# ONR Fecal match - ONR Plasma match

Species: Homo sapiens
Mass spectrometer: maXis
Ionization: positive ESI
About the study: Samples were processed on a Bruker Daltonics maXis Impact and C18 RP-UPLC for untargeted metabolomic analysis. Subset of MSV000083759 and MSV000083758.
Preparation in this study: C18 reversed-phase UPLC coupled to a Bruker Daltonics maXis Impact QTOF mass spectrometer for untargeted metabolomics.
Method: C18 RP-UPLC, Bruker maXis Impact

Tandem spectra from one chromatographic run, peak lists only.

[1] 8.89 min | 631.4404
158.965 [366] / 628.408 [5400] / 628.908 [3884] / 629.409 [4128] / 629.911 [1273] / 631.440 [9999]

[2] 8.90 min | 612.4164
167.105 [274] / 200.953 [692] / 283.262 [1437] / 311.299 [668] / 359.226 [274] / 612.414 [9999]

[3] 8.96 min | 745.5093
184.076 [875] / 200.952 [947] / 743.477 [503] / 745.513 [9999]

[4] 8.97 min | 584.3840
181.082 [1725] / 541.296 [1692] / 558.019 [3349] / 584.385 [9999]

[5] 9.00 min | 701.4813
699.650 [530] / 701.484 [9999]

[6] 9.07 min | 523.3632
209.076 [868] / 211.096 [1672] / 313.279 [1226] / 521.345 [2720] / 521.385 [1709] / 523.361 [9999]

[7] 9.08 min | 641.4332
283.266 [1905] / 284.265 [387] / 297.279 [319] / 311.294 [2156] / 312.301 [391] / 638.408 [426] / 638.608 [734] / 639.404 [383] / 639.625 [319] / 641.433 [9999]

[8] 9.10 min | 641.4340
171.017 [239] / 209.077 [203] / 237.110 [196] / 249.110 [264] / 283.262 [869] / 311.302 [906] / 545.360 [284] / 638.626 [246] / 639.418 [377] / 641.436 [9999]

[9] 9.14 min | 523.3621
95.085 [241] / 107.967 [217] / 123.039 [260] / 206.895 [215] / 211.097 [403] / 298.350 [273] / 521.348 [774] / 523.361 [9999]

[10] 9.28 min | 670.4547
90.978 [466] / 117.091 [574] / 283.266 [864] / 311.296 [1249] / 312.300 [759] / 587.555 [333] / 667.446 [723] / 667.648 [494] / 670.456 [9999]

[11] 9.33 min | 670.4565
175.135 [194] / 200.952 [286] / 216.920 [180] / 283.262 [365] / 284.283 [237] / 311.296 [1003] / 312.300 [390] / 587.540 [185] / 667.410 [180] / 667.641 [203] / 668.591 [178] / 670.455 [9999]

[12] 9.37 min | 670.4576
283.260 [457] / 311.297 [922] / 312.296 [612] / 595.377 [183] / 667.409 [267] / 670.456 [9999]

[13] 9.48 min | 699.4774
193.086 [433] / 226.949 [707] / 295.155 [518] / 311.294 [462] / 423.306 [396] / 669.449 [452] / 696.661 [518] / 697.466 [768] / 699.479 [9999]

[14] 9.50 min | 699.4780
226.956 [221] / 311.144 [202] / 311.298 [389] / 312.295 [192] / 387.253 [204] / 697.480 [192] / 699.476 [9999]

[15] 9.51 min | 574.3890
80.947 [758] / 184.889 [848] / 209.079 [584] / 211.092 [668] / 253.105 [507] / 571.421 [1310] / 572.411 [1220] / 574.387 [9999]

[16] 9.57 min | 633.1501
224.064 [419] / 225.061 [280] / 226.046 [223] / 281.051 [384] / 283.069 [249] / 299.063 [529] / 329.152 [289] / 343.017 [269] / 355.069 [226] / 356.073 [240] / 357.067 [700] / 358.068 [463] / 360.028 [237] / 573.374 [333] / 631.455 [350] / 633.153 [9999]

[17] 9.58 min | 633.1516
80.948 [248] / 123.043 [283] / 184.891 [283] / 223.060 [385] / 225.067 [251] / 235.127 [251] / 283.050 [337] / 286.013 [257] / 287.008 [248] / 301.058 [354] / 311.294 [277] / 356.076 [228] / 357.067 [665] / 358.072 [300] / 629.459 [285] / 630.070 [228] / 631.446 [508] / 633.150 [9999]

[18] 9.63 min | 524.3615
181.090 [230] / 270.319 [368] / 298.349 [265] / 522.597 [9999] / 524.360 [4409]

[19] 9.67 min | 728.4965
117.091 [518] / 123.041 [606] / 184.890 [575] / 197.076 [781] / 587.572 [487] / 685.430 [693] / 728.498 [9999]

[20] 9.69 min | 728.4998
137.058 [225] / 184.892 [367] / 685.434 [523] / 725.410 [225] / 728.499 [9999]

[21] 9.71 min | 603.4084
80.946 [475] / 181.084 [448] / 184.888 [743] / 241.065 [406] / 489.327 [511] / 601.418 [580] / 601.480 [749] / 603.409 [9999]

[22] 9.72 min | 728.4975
117.089 [122] / 184.888 [127] / 252.876 [116] / 685.446 [167] / 726.475 [145] / 728.498 [9999]

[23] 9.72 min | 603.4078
601.423 [388] / 601.477 [980] / 603.411 [9999]

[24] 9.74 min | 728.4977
184.888 [137] / 242.850 [88] / 284.819 [93] / 587.555 [123] / 685.427 [160] / 728.498 [9999]

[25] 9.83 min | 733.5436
184.078 [590] / 209.080 [716] / 346.791 [570] / 729.991 [510] / 730.507 [795] / 731.463 [550] / 733.546 [9999]

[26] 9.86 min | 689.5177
184.888 [473] / 237.113 [296] / 242.848 [388] / 687.499 [442] / 689.518 [9999]

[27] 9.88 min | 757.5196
184.073 [871] / 284.815 [248] / 346.786 [233] / 754.485 [193] / 755.452 [265] / 757.516 [9999]

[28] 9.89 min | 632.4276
147.015 [297] / 184.890 [732] / 629.407 [435] / 629.476 [341] / 632.431 [9999]

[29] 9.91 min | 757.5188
117.092 [162] / 175.137 [103] / 184.073 [155] / 505.335 [103] / 546.636 [96] / 620.621 [109] / 621.422 [110] / 737.497 [123] / 757.518 [9999]

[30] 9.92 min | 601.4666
184.887 [378] / 200.953 [302] / 209.079 [265] / 284.812 [324] / 599.402 [265] / 599.457 [334] / 601.465 [9999]

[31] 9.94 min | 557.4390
181.083 [310] / 184.888 [245] / 223.098 [205] / 242.847 [194] / 280.263 [169] / 281.261 [180] / 282.282 [281] / 554.379 [194] / 555.383 [243] / 557.440 [9999]

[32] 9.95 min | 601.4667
184.890 [339] / 533.376 [354] / 599.332 [283] / 601.465 [9999]

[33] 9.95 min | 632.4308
181.085 [515] / 184.895 [609] / 242.847 [532] / 346.786 [715] / 629.460 [438] / 629.515 [449] / 632.430 [9999]

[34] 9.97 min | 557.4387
107.966 [285] / 184.889 [584] / 209.082 [344] / 253.139 [292] / 280.260 [296] / 342.771 [289] / 554.284 [366] / 557.439 [9999]

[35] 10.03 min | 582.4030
123.041 [275] / 184.888 [250] / 211.097 [255] / 252.875 [315] / 312.821 [190] / 353.195 [225] / 393.182 [190] / 558.026 [323] / 579.340 [290] / 579.585 [263] / 579.660 [496] / 579.711 [220] / 582.402 [9999]

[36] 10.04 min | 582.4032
184.888 [495] / 251.122 [206] / 558.019 [403] / 579.419 [229] / 579.666 [482] / 580.602 [246] / 582.403 [9999]

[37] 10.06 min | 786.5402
184.073 [6957] / 197.076 [563] / 302.831 [366] / 446.715 [404] / 786.539 [9999]

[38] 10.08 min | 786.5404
184.074 [2666] / 185.079 [239] / 284.814 [360] / 451.285 [187] / 783.580 [179] / 786.539 [9999]

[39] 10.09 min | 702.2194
123.046 [1328] / 149.043 [1446] / 184.891 [760] / 221.085 [888] / 223.066 [3149] / 225.044 [2966] / 226.954 [851] / 231.097 [861] / 267.001 [824] / 267.127 [705] / 281.050 [2481] / 282.057 [833] / 285.011 [1420] / 297.085 [970] / 299.063 [3479] / 300.059 [732] / 301.061 [1135] / 341.021 [2646] / 343.021 [769] / 355.070 [9999] / 356.073 [2398] / 357.066 [1996] / 359.026 [3462] / 361.031 [1144] / 371.101 [1483] / 372.096 [824] / 373.090 [1007] / 429.084 [1767] / 430.090 [1044] / 431.094 [806] / 446.120 [961] / 446.710 [705] / 700.526 [723]

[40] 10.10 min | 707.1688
181.084 [226] / 184.886 [246] / 209.078 [211] / 223.060 [200] / 227.042 [241] / 284.810 [233] / 299.065 [195] / 343.175 [200] / 355.068 [624] / 356.072 [416] / 357.077 [331] / 358.069 [268] / 361.028 [263] / 374.100 [190] / 704.488 [286] / 705.450 [223] / 705.504 [291] / 707.168 [9999]
